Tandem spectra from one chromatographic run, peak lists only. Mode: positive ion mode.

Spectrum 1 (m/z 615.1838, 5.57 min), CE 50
strong (>30%): 496.1522 497.1530 556.1691 615.1873
medium (5-30%): 481.1251 482.1384 498.1506 557.1651

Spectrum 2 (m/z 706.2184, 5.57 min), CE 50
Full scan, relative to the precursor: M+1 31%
strong (>30%): 319.3214 473.7044 498.1440 557.1630 567.8500 616.1639

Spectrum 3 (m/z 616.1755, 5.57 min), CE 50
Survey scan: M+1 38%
strong (>30%): 497.1419 498.1496 557.1628 616.1757
medium (5-30%): 482.1181 483.1266
weak (<5%): 468.1017 496.1340

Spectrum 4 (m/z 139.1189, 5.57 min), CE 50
strong (>30%): 92.1101
medium (5-30%): 47.0531 74.0866

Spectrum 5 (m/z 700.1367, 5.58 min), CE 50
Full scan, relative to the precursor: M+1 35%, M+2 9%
strong (>30%): 114.2502 165.8214 315.4111 477.2222 483.7849

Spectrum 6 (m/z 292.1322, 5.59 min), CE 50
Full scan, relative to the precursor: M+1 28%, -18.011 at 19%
strong (>30%): 60.0809 75.0515 89.8757 167.0588 181.1389

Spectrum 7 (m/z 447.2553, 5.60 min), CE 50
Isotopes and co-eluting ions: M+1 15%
strong (>30%): 87.5769 101.0553 111.6802 112.1025 226.1127

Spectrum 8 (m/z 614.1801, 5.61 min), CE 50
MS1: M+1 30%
strong (>30%): 495.1458 496.1535 555.1668 614.1800
medium (5-30%): 480.1233 481.1313 494.1428
weak (<5%): 94.0196 223.9170 607.6210

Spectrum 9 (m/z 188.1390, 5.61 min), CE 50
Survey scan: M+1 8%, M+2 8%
strong (>30%): 44.6405 46.9126 70.0155 93.3350

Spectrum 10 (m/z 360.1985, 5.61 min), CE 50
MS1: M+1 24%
strong (>30%): 59.5166 71.7132 84.0441 120.8152 218.5462

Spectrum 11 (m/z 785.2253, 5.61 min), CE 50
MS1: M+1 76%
strong (>30%): 94.6647 104.4160 114.8920 473.8215 627.1187

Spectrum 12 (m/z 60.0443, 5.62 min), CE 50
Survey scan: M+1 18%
strong (>30%): 43.0178 60.0443
weak (<5%): 42.0338

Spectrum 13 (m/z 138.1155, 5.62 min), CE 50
strong (>30%): 91.1068 92.1102
medium (5-30%): 73.0832 74.0868 91.1132

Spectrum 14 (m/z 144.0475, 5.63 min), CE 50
strong (>30%): 58.0650 84.0807
medium (5-30%): 55.0541 102.0548

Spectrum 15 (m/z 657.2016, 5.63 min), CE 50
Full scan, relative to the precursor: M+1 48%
strong (>30%): 72.5553 81.4745 205.3260 289.8338 481.1038 626.4214

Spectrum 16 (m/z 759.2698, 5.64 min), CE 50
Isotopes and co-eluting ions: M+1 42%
strong (>30%): 497.1410 498.1502 557.1627 616.1761
medium (5-30%): 483.1288

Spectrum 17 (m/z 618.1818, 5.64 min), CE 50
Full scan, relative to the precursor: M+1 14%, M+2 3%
strong (>30%): 500.1481 501.1406 560.1587
medium (5-30%): 67.9876 105.1210 105.1394 319.2574 498.1534 499.1548 548.1539 611.5934

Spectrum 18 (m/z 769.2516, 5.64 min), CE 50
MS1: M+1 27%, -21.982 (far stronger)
strong (>30%): 521.1422 594.1749 642.3055 643.4077
medium (5-30%): 506.1715

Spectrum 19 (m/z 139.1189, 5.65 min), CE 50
strong (>30%): 92.1102
medium (5-30%): 47.0532 74.0866

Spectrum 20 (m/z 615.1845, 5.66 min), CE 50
strong (>30%): 496.1517 497.1563 556.1696 615.1864
medium (5-30%): 370.0075 495.1462 498.1493

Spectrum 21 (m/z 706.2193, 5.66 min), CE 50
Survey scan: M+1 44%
strong (>30%): 374.9761 498.1445 538.1040 539.5859 557.1681 572.5946 620.0555

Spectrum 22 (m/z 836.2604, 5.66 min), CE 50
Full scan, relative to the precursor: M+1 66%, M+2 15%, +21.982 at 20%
strong (>30%): 498.1505 557.1638 616.1747
medium (5-30%): 145.0772 458.7190 483.1282 497.1449 727.5383

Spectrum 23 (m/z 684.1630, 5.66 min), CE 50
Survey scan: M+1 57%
strong (>30%): 73.0462 78.8770 92.8956 230.1541 340.4031 521.1402

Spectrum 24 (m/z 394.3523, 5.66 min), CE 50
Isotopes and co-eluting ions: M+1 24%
strong (>30%): 91.9986 102.1373 184.9022 373.9203 394.3491

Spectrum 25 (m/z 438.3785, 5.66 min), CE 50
strong (>30%): 51.9897 202.2049 232.8708 255.8327

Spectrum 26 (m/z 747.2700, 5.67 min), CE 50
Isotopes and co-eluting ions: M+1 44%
strong (>30%): 497.1419 498.1496 557.1627 616.1755
medium (5-30%): 482.1180 483.1269

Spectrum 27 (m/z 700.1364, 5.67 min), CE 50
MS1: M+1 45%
strong (>30%): 91.8232 147.3237 366.6371

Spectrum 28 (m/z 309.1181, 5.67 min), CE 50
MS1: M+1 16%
strong (>30%): 59.0490 122.0710 166.0840
medium (5-30%): 264.2482

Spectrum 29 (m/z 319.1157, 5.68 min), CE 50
strong (>30%): 60.7557 74.7006 76.5375 129.3428 149.0284 316.4468

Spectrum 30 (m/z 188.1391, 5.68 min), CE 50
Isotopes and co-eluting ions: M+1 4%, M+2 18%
strong (>30%): 43.6707 56.5268 68.6116 111.7216

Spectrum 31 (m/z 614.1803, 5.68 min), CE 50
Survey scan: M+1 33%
strong (>30%): 495.1454 496.1548 555.1671 614.1795
medium (5-30%): 466.1078 480.1206 481.1308
weak (<5%): 137.9859 369.0320 465.0974 495.2209

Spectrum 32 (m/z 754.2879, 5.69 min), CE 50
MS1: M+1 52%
strong (>30%): 498.1506 557.1610 616.1769
medium (5-30%): 139.9113 219.0857 483.1274 487.8077 497.1461

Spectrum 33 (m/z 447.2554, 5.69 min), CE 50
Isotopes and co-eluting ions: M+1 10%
strong (>30%): 51.9039 181.8325 226.1133

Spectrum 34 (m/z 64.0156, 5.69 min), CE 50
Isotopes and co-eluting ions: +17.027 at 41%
strong (>30%): 40.0543 40.7176 43.1263 44.2768 45.6325 46.6602 48.1507 48.2140 49.7380 52.4458 52.8190 55.9441 58.0047 58.1847 58.3687 60.6205 61.8832 62.1451

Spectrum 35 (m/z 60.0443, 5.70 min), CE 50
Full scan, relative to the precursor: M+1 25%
strong (>30%): 43.0178 60.0443
weak (<5%): 42.0337

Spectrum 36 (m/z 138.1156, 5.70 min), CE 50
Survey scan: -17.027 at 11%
strong (>30%): 91.1069 91.1135 92.1104
medium (5-30%): 49.9734 123.8326

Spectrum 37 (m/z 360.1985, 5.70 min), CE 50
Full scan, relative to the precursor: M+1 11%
strong (>30%): 58.0650 91.0543 101.0712 204.0420 250.1643

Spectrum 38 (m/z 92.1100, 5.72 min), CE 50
strong (>30%): 47.0532 74.0865 92.1101
medium (5-30%): 44.0486 61.0644

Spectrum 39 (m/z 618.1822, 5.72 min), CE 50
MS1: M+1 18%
strong (>30%): 500.1436 501.1413 560.1561
medium (5-30%): 132.0226 324.9832 391.3478 485.1109 499.1409 533.0851

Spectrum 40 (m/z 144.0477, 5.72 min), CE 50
strong (>30%): 58.0650 84.0807
medium (5-30%): 102.0547

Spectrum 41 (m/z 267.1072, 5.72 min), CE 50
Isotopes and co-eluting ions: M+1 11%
strong (>30%): 122.0712 123.0754 125.9707 126.9947 136.0620 259.7214

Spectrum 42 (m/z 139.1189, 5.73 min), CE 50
strong (>30%): 92.1101
medium (5-30%): 47.0532 74.0866 139.1212

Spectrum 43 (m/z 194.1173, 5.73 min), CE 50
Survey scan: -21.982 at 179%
strong (>30%): 58.0652 135.0441 194.1182
medium (5-30%): 130.9498 159.9052

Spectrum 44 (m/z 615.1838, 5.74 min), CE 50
strong (>30%): 496.1491 497.1557 556.1708 615.1800
medium (5-30%): 318.1305 351.0945 360.0604 398.0781 432.9087 590.9531

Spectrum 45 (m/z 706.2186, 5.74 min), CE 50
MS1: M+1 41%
strong (>30%): 119.8995 182.0210 400.3344 498.1510 616.1730

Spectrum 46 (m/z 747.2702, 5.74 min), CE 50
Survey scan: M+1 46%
strong (>30%): 497.1418 498.1494 557.1632 616.1763
medium (5-30%): 482.1208 483.1299 598.0082
weak (<5%): 272.1383 595.4585

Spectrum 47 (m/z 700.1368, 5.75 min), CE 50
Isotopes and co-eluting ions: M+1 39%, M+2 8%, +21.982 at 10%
strong (>30%): 86.0332 115.8197 120.1792 130.7363 144.9974 323.7324 325.4539

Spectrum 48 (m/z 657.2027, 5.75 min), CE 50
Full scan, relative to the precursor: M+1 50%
strong (>30%): 80.9250 128.8954 143.8475 198.9826 331.6930 377.0481 545.6087

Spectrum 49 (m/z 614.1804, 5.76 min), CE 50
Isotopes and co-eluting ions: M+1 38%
strong (>30%): 495.1433 496.1536 555.1674 614.1797
medium (5-30%): 130.9757 276.7103 481.1337

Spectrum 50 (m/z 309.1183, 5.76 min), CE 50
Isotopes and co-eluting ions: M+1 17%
strong (>30%): 122.0708
medium (5-30%): 59.0490 94.6650 109.0331 164.3148

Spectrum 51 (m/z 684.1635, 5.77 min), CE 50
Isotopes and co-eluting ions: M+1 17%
strong (>30%): 77.9179 287.5147 582.8572

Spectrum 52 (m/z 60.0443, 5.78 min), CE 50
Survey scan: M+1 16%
strong (>30%): 43.0178 60.0444
weak (<5%): 42.0338

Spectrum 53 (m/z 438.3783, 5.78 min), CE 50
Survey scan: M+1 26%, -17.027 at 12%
strong (>30%): 52.9203 84.8894 90.5213 223.3993

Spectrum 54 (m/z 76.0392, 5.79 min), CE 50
strong (>30%): 58.0651 76.0393

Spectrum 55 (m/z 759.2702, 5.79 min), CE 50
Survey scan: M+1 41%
strong (>30%): 497.1438 498.1494 557.1625 616.1755
medium (5-30%): 483.1298

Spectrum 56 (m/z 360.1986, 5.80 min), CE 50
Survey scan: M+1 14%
strong (>30%): 84.0444 91.0540 114.0600 248.2409

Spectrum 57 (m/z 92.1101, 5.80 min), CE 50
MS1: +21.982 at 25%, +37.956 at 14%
strong (>30%): 42.0339 92.1106

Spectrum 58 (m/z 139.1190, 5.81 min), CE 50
strong (>30%): 92.1101 139.1229
medium (5-30%): 47.0531 74.0868

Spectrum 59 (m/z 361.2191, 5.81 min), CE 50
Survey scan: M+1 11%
strong (>30%): 51.3908 60.4517 73.4437 84.0445 107.9587

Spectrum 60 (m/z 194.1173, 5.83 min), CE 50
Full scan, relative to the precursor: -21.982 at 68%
strong (>30%): 135.0443 194.1182
medium (5-30%): 58.0650 64.8928 160.1151

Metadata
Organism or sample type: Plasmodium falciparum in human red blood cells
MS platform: Thermo Orbitrap Exploris 240
Treatment: vehicle (DMSO)
Strain: PfD7-GFP
Material: red blood cells
Time: 12 h
Health: infected
Run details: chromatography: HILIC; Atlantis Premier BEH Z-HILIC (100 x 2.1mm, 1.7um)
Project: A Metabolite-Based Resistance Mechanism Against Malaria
